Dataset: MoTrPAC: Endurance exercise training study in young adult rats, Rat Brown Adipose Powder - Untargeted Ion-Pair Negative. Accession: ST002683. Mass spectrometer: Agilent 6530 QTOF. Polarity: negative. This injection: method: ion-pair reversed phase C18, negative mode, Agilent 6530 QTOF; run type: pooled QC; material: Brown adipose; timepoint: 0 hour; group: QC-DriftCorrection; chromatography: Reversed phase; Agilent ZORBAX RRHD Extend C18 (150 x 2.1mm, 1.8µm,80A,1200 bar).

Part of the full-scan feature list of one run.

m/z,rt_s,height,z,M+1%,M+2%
834.533,961,4.2e3,-,-,-
610.409,961,3.5e3,1,38,-
355.265,962,6.6e3,1,37,12
752.333,962,4.4e3,1,38,-
494.327,962,3.5e3,-,-,-
506.326,964,6.5e3,1,36,-
1056.820,964,4.2e3,1,75,-
945.576,964,3.3e3,1,62,-
504.217,964,2.6e3,-,-,-
422.214,965,1.1e4,1,20,-
419.240,965,1.1e4,1,26,-
615.458,965,9.3e3,1,43,-
437.145,965,8.3e3,1,19,34
425.189,965,5.0e3,1,30,-
618.433,965,4.3e3,1,40,-
811.677,965,4.2e3,1,64,-
434.171,965,2.8e3,-,-,-
948.554,965,2.6e3,1,52,-
608.393,966,4.2e3,1,36,-
611.368,967,7.2e3,-,-,-
549.343,967,3.8e3,1,38,-
757.313,968,2.7e3,1,25,-
1180.195,969,1.0e4,1,39,21
464.319,969,2.2e3,-,-,-
537.489,970,6.4e3,1,34,-
559.470,970,5.2e3,-,-,-
854.627,971,4.1e3,1,63,-
732.454,971,3.8e3,1,44,-
463.160,972,9.9e3,1,24,36
416.243,972,8.5e3,1,33,-
451.205,972,8.0e3,1,19,-
413.268,972,6.0e3,1,39,-
611.544,972,5.9e3,1,35,-
886.613,972,4.0e3,-,-,-
669.459,972,3.9e3,-,-,-
889.589,972,3.5e3,1,60,-
527.257,972,2.9e3,-,-,-
939.740,972,2.5e3,-,-,-
568.317,972,2.2e3,-,-,-
445.255,973,1.0e4,1,26,-
670.463,973,9.0e3,1,42,11
889.724,973,6.3e3,1,64,17
130.944,973,4.1e3,-,-,-
530.232,973,3.9e3,-,-,-
533.206,973,3.2e3,1,27,-
460.186,974,3.3e3,-,-,-
771.480,975,3.7e3,1,51,21
600.370,976,4.3e3,-,-,-
549.293,978,1.1e4,1,22,-
719.248,978,7.7e3,1,25,-
634.270,978,6.4e3,1,31,-
578.351,978,4.8e3,1,33,-
804.225,978,4.5e3,-,-,-
889.203,978,4.4e3,1,31,-
974.179,978,3.8e3,1,27,-
1144.133,978,2.5e3,1,42,-
1059.157,978,2.3e3,1,36,-
569.358,980,4.0e3,-,-,-
373.296,980,3.9e3,-,-,-
351.252,981,2.5e3,-,-,-
354.227,981,2.5e3,-,-,-
391.292,983,3.0e3,-,-,-
1081.719,984,1.1e4,-,-,-
492.320,984,3.3e3,-,-,-
708.328,984,3.2e3,1,40,-
604.367,985,3.7e3,-,-,-
444.317,986,4.1e3,1,24,-
443.249,986,3.3e3,1,35,-
939.279,986,2.4e3,1,66,-
1024.255,986,2.2e3,-,-,-
392.242,987,8.1e3,1,20,-
596.393,987,6.4e3,1,37,-
389.268,987,6.3e3,1,27,-
386.328,987,5.0e3,1,26,-
684.347,987,4.3e3,1,33,-
467.287,987,3.3e3,-,-,-
854.301,987,3.0e3,1,35,-
769.323,987,2.5e3,-,-,-
389.309,988,9.5e3,-,-,-
399.322,988,2.6e3,-,-,-
848.558,989,3.0e3,-,-,-
481.124,989,2.9e3,-,-,-
852.543,990,4.1e3,1,31,-
357.280,990,3.3e3,-,-,-
861.504,990,2.2e3,1,69,-
396.147,992,4.8e3,-,-,-
351.252,992,4.3e3,-,-,-
354.227,992,3.9e3,-,-,-
316.921,993,6.3e3,-,-,-
417.323,993,2.3e3,-,-,-
772.514,994,2.5e3,-,-,-
445.369,995,3.3e3,-,-,-
851.541,996,8.3e3,-,-,-
312.172,996,7.6e3,-,-,-
748.485,996,3.6e3,1,40,-
571.372,997,5.0e3,1,32,-
459.329,998,4.1e3,1,43,-
572.313,998,2.8e3,-,-,-
568.399,998,2.2e3,-,-,-
651.079,999,2.6e3,-,-,-
1021.495,999,2.5e3,1,48,-
494.300,1002,4.9e3,-,-,-
231.944,1003,5.9e3,-,-,-
417.323,1005,1.2e4,1,32,-
935.515,1005,8.4e3,-,-,-
415.325,1006,2.5e3,-,-,-
333.280,1009,6.2e3,1,33,-
721.315,1010,8.9e3,1,36,10
806.292,1010,7.6e3,1,38,13
891.269,1010,5.1e3,1,45,-
544.281,1010,5.0e3,-,-,-
976.247,1010,4.1e3,1,45,-
1061.224,1010,3.5e3,1,44,-
1146.202,1010,3.1e3,-,-,-
633.363,1010,2.7e3,1,32,-
580.382,1013,2.7e3,1,32,-
369.302,1013,2.4e3,-,-,-
610.410,1015,3.2e3,1,52,-
763.581,1016,9.7e3,-,-,-
577.376,1016,9.2e3,1,35,12
613.383,1016,7.8e3,-,-,-
846.556,1016,5.3e3,-,-,-
484.277,1016,3.1e3,1,40,-
662.353,1016,3.1e3,1,39,-
747.330,1016,2.2e3,-,-,-
729.645,1019,6.1e3,-,-,-
613.560,1022,5.3e3,1,55,-
359.296,1022,4.6e3,-,-,-
450.245,1023,1.2e4,1,29,-
923.506,1023,1.1e4,1,56,14
447.271,1023,9.9e3,1,29,-
463.290,1023,5.4e3,1,38,-
945.490,1023,3.5e3,-,-,-
1029.875,1023,3.5e3,1,100,48
535.223,1023,2.2e3,-,-,-
985.832,1024,1.2e4,1,57,22
671.521,1024,9.0e3,1,41,13
465.176,1024,8.1e3,1,24,42
453.220,1024,6.4e3,1,31,-
674.496,1024,5.3e3,1,42,-
895.771,1024,4.9e3,1,49,-
1011.859,1024,4.1e3,1,85,41
532.249,1024,3.0e3,-,-,-
1189.443,1025,7.0e3,-,-,-
983.817,1025,3.5e3,1,76,-
462.201,1026,2.5e3,-,-,-
593.552,1028,5.4e3,-,-,-
615.535,1028,4.8e3,1,45,-
572.312,1029,3.7e3,1,51,27
619.568,1030,3.5e3,-,-,-
641.552,1030,3.2e3,-,-,-
473.288,1030,2.5e3,-,-,-
564.346,1030,2.4e3,1,48,-
817.576,1030,2.4e3,-,-,-
977.912,1031,1.0e4,1,71,39
668.403,1031,4.1e3,-,-,-
605.407,1031,3.9e3,1,39,-
476.262,1031,2.9e3,-,-,-
545.282,1032,2.7e3,-,-,-
835.544,1033,6.6e3,1,52,-
1102.451,1034,3.8e3,-,-,-
1115.444,1036,2.3e3,-,-,-
409.312,1037,8.8e3,1,27,-
945.488,1037,6.3e3,-,-,-
1030.465,1037,3.5e3,-,-,-
373.311,1037,2.6e3,-,-,-
463.289,1038,1.2e4,1,35,-
606.380,1038,8.7e3,1,42,12
446.331,1038,5.1e3,1,29,-
413.328,1038,4.3e3,-,-,-
684.397,1039,6.9e3,1,49,-
621.401,1039,5.3e3,1,41,-
742.649,1039,3.1e3,-,-,-
728.596,1040,1.2e4,1,49,-
704.571,1040,8.1e3,1,57,-
801.612,1040,4.2e3,-,-,-
955.654,1040,3.0e3,-,-,-
817.568,1040,2.9e3,-,-,-
847.523,1041,1.1e4,-,-,-
844.560,1041,3.8e3,-,-,-
477.307,1041,2.8e3,1,42,-
945.581,1041,2.5e3,-,-,-
472.347,1042,6.7e3,1,32,-
701.594,1042,4.2e3,-,-,-
861.626,1043,3.4e3,-,-,-
932.498,1044,6.6e3,-,-,-
736.524,1044,6.4e3,-,-,-
859.550,1044,5.6e3,1,50,-
756.518,1044,4.0e3,-,-,-
297.280,1045,1.2e4,1,29,-
819.552,1045,9.3e3,-,-,-
942.586,1045,8.0e3,-,-,-
1017.474,1045,5.1e3,-,-,-
871.570,1045,3.2e3,-,-,-
959.632,1045,2.5e3,-,-,-
1104.466,1046,1.0e4,-,-,-
760.570,1046,9.0e3,-,-,-
879.574,1046,4.1e3,-,-,-
880.633,1047,8.9e3,1,69,-
733.623,1048,8.1e3,-,-,-
848.526,1048,5.8e3,-,-,-
867.592,1048,4.9e3,-,-,-
750.543,1048,4.6e3,-,-,-
944.584,1048,3.9e3,-,-,-
896.632,1048,2.6e3,-,-,-
703.596,1048,2.3e3,-,-,-
1017.605,1048,2.2e3,-,-,-
651.594,1049,7.8e3,1,63,-
956.638,1049,7.2e3,1,90,-
823.616,1049,6.8e3,-,-,-
816.576,1049,5.0e3,-,-,-
798.532,1049,2.6e3,-,-,-
